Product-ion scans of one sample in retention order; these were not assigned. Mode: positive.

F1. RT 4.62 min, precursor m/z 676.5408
strong (>30%): 338.3415 339.3446
medium (5-30%): 303.3031 304.3083 321.3147 322.3182
weak (<5%): 135.1164 149.1319 163.1464 616.1753 676.5323

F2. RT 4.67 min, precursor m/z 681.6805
strong (>30%): 344.3531 664.4541
medium (5-30%): 552.3240 608.3857 608.4145 621.4216
weak (<5%): 195.0296 253.0854 343.3577 383.1423 440.1926 495.2659 496.2573 496.2721 551.3440 552.3547 607.3781 621.3766 663.4567

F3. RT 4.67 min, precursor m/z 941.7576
strong (>30%): 657.4784 924.7311 941.7551
medium (5-30%): 175.1329 233.1754
weak (<5%): 117.0903 291.2179 349.2604 407.2985 465.3284 523.3754

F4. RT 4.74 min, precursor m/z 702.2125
strong (>30%): 355.0698 371.0995 429.0894 445.1168 702.2092
medium (5-30%): 223.0674 267.0024 281.0509 297.0772 341.0164 643.2932 644.2897 644.3143 667.1806
weak (<5%): 73.0472 147.0644 149.0422 184.0753 207.0327 225.0477 299.0623 315.0957 326.9623 341.0555 359.0460 493.8894 503.1053 503.3045 503.3230 519.1512 640.2535 644.2652 651.1233 661.3058 685.1752 685.5577

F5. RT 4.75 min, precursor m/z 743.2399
strong (>30%): 743.2463
medium (5-30%): 59.0632 624.4431 683.5209
weak (<5%): 122.0778 123.0912 123.1003 184.0740 184.0989 684.4070 708.5377

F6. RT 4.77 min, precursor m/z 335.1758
strong (>30%): 271.2104 335.1759

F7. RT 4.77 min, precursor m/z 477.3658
strong (>30%): 279.1146 335.1778 361.0958 417.1583
medium (5-30%): 215.1425 223.0522 271.2060 305.0364
weak (<5%): 57.0715 59.0623 147.0197 147.1163 159.0787 159.0884 187.1137 193.0394 205.0426 213.1659 229.0017 241.0620 243.1712 281.1261 287.0229 297.1119 297.1361 305.1564 343.0849 415.8244 417.2672 418.1544 477.3590

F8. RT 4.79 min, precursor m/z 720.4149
strong (>30%): 720.4122
medium (5-30%): 100.1131 621.3063
weak (<5%): 83.0870 184.0735 509.1856 565.2437 718.1089

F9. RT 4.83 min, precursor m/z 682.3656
strong (>30%): 622.3141 682.3662
medium (5-30%): 509.1839 510.1863 565.2495 566.2481 621.3077
weak (<5%): 59.0626 223.0526 224.0557 271.2055 272.2104 279.1136 280.1191 335.1779 336.1839 453.1220 454.1279 623.3083

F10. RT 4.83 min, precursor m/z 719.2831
strong (>30%): 184.0722 719.2780
weak (<5%): 125.0009 325.0912 367.1085 451.1671 463.3233 518.4988 603.2173 659.2431 659.2685 661.5598 677.2707 701.5057 701.5425 701.5720

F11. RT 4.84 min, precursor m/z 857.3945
strong (>30%): 237.0827 857.3825
medium (5-30%): 195.0352
weak (<5%): 116.9694 184.0707 643.2825 719.2662 719.2914 779.5326 840.5630 840.5774

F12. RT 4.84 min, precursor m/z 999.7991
strong (>30%): 715.5195 999.8035
medium (5-30%): 233.1747 291.2167 982.7693 982.8099
weak (<5%): 59.0534 117.0925 175.1314 349.2648 379.3047 407.2998 465.3438 523.3805 523.4113 643.3121 689.3954 689.4224 939.4612 996.6094

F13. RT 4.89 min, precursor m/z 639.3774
strong (>30%): 510.1872 566.2491 622.3104
medium (5-30%): 223.0527 272.2098 279.1151 280.1186 335.1777 336.1813 453.1223 454.1262 509.1843 565.2469 621.3097 623.9473
weak (<5%): 215.1438 216.1472 224.0558 241.0624 242.1984 271.2065 297.1258 298.1279 397.0603 398.0639 433.1525 434.1555 620.3217 623.3620 623.5919 623.7324 624.1420 624.3261

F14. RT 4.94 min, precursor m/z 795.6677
strong (>30%): 483.3518 778.6392 795.6650
medium (5-30%): 175.1330 233.1754
weak (<5%): 59.0516 117.0916 291.2166 349.2597

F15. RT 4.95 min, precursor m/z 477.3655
strong (>30%): 59.0633 477.3661
medium (5-30%): 417.1648
weak (<5%): 147.1164 195.0396 213.1640 215.1435 223.0504 271.2083 279.1142 283.2222 305.0297 313.2640 314.9905 334.1077 335.1725 335.1857 345.0985 348.1728 361.1061 363.3130 404.2384 416.9713 417.0506 417.2059 460.2646 460.2852 460.3094 460.3253

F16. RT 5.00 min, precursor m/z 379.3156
strong (>30%): 214.9527 379.3179
medium (5-30%): 149.0244 217.0164 256.9624 258.9618 279.0914 280.0959
weak (<5%): 98.9768 101.0585 116.9666 154.9323 172.9430 184.9960 195.0331 196.9443 198.9610 202.0566 216.9514 232.9627 232.9817 250.0874 257.0076 257.9573 260.9651 272.9779 275.0139 275.0812 276.9458 280.1171 296.9586 318.8904 318.9859 361.2646 362.2535 362.3264

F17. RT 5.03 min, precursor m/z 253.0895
strong (>30%): 59.0631 116.9689 195.0367
medium (5-30%): 134.9784 253.0879
weak (<5%): 88.9378 92.9308 114.9535 152.9912

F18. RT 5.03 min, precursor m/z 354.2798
strong (>30%): 103.0757 175.1313 233.9857 319.2744
medium (5-30%): 59.0540 87.0459 116.9739 119.0724 148.8857 163.1366 232.9848 294.0067 337.1917 337.2927
weak (<5%): 99.0451

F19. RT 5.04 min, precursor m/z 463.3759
strong (>30%): 403.3580 445.3810 463.3741
medium (5-30%): 95.0880 125.0592 127.0383 137.1360 167.0676 195.0387 347.3049 428.3620 446.1228
weak (<5%): 59.0618 71.0481 171.1183 177.0799 177.0893 179.0640 203.1472 269.2048 337.3407 342.0018 417.3624 430.0954

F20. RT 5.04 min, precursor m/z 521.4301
strong (>30%): 59.0630 521.4271
medium (5-30%): 361.1016 417.1660
weak (<5%): 195.0353 195.0521 417.1880

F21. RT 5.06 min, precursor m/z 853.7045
strong (>30%): 541.3933 836.6826 853.7074
medium (5-30%): 175.1333 233.1741
weak (<5%): 59.0518 117.0924 291.2172 349.2625 407.3067 483.3441

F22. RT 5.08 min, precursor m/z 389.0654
strong (>30%): 195.0360
medium (5-30%): 116.9685 371.0548 389.0674
weak (<5%): 134.9792 152.9891

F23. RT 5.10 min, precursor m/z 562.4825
strong (>30%): 100.1127 562.4821
medium (5-30%): 480.3976 502.3332
weak (<5%): 55.0563 83.0888 133.0917 195.0381 322.1429 385.3286 445.3782 458.2898 482.4038 504.3590 520.3505 527.4216 544.3430 544.4566

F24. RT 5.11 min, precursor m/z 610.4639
strong (>30%): 431.3858 610.4601
medium (5-30%): 165.0914 355.0709 593.4506
weak (<5%): 59.0645 121.1021 147.0715 180.0926 195.0311 213.1727 221.0831 253.0933 311.2963 365.2398 400.9835 416.2270 434.2908 547.4658 550.3342 557.4572 566.1647 575.3678 575.4268 575.4897 592.1201 595.5076

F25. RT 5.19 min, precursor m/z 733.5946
strong (>30%): 184.0738 675.5428
medium (5-30%): 733.5921
weak (<5%): 657.5394

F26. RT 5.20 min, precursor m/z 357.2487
strong (>30%): 348.2480 357.2477
medium (5-30%): 118.9193 162.9483 236.2302 264.2700 340.3429
weak (<5%): 79.0563 81.0695 83.0846 86.0963 95.0871 116.9719 118.9372 124.9983 135.9311 162.9724 180.9586 222.0157 236.2422 239.1413 340.3621 355.7455

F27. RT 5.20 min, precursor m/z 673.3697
strong (>30%): 323.1416 464.9683 513.4116 531.4337
medium (5-30%): 59.0619 184.0760 406.2572

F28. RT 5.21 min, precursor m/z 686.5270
strong (>30%): 184.0738 514.4611 638.4520 675.5436
medium (5-30%): 474.4711 676.5585 686.5247
weak (<5%): 86.1011 124.9975 236.2322 515.4438 639.4560 645.2897 656.9822 657.5424 673.3408 676.5327

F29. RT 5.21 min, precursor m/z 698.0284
strong (>30%): 514.4570 515.4625 638.4491 639.4509
medium (5-30%): 146.9821 698.0349
weak (<5%): 86.0976 474.4662 475.4914 492.4729 493.4833 638.5082 695.3204

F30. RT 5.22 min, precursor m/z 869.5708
strong (>30%): 675.5403
medium (5-30%): 184.0727 869.5686
weak (<5%): 697.5126

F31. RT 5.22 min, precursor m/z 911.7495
strong (>30%): 599.4338 894.7196 911.7441
medium (5-30%): 175.1323 233.1761
weak (<5%): 117.0911 291.2154 349.2593 407.2969 465.3383 597.5106 675.5370 697.5257 717.5094

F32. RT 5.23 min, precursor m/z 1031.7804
strong (>30%): 1031.7847
medium (5-30%): 694.5255 697.5220
weak (<5%): 448.7831 474.4702 492.4790 541.3572 584.2725 654.4217 664.9552 675.5271 697.4816 697.5550 698.5189 699.4984 837.4474 837.5117 904.0192 971.4965

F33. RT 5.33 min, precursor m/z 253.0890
strong (>30%): 59.0635 116.9688 195.0365
medium (5-30%): 134.9792 253.0902
weak (<5%): 88.9380 114.9528 152.9897

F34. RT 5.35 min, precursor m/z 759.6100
strong (>30%): 184.0735 701.5550
medium (5-30%): 759.6015
weak (<5%): 683.5452

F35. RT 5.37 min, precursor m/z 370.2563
strong (>30%): 370.2590
medium (5-30%): 118.9201 162.9466 222.0209 262.2545 361.2506
weak (<5%): 79.0583 82.0709 83.0843 86.0978 104.1080 136.9351 176.1207 184.0751 184.1201 195.0400 240.0229 266.1500 335.3373 353.3346 360.1086

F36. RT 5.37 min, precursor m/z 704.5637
strong (>30%): 704.5671
medium (5-30%): 184.0733 185.0773 186.0782
weak (<5%): 125.0002 127.0041 187.0806 648.4839 686.5680

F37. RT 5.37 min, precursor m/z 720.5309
strong (>30%): 720.5296
medium (5-30%): 184.0715 500.4848 518.4891
weak (<5%): 86.1005 100.1132 162.9448 185.0744 280.2718 418.2075 461.7835 540.4923 621.2899 621.3224 621.3533 636.4085 650.4230 654.4018 654.4268 662.4695 680.4125 680.4383 690.9860 718.2178 718.7285

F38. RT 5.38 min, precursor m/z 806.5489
strong (>30%): 661.4638 806.5494
medium (5-30%): 184.0721 724.5470 748.5481
weak (<5%): 124.9993 222.0885 341.1299 477.3151 496.3315 537.3315 537.3597 541.4680 550.3430 550.3801 578.3967 606.4128 607.4034 621.4240 621.4398 650.4119 650.4465 660.4537 662.4708 664.4617 665.4723 666.4131 690.4741 693.4520 706.4626 720.5533 724.5139 748.6030 760.5405 760.5818

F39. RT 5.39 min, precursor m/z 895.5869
strong (>30%): 701.5572
medium (5-30%): 184.0735 895.5814
weak (<5%): 683.5510

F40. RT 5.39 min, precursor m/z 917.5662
strong (>30%): 723.5365
medium (5-30%): 540.4680 664.4656 917.5649

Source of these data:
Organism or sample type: Homo sapiens
Method: positive mode QTOF
Clinical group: healthy control
Material: fasted plasma
Title: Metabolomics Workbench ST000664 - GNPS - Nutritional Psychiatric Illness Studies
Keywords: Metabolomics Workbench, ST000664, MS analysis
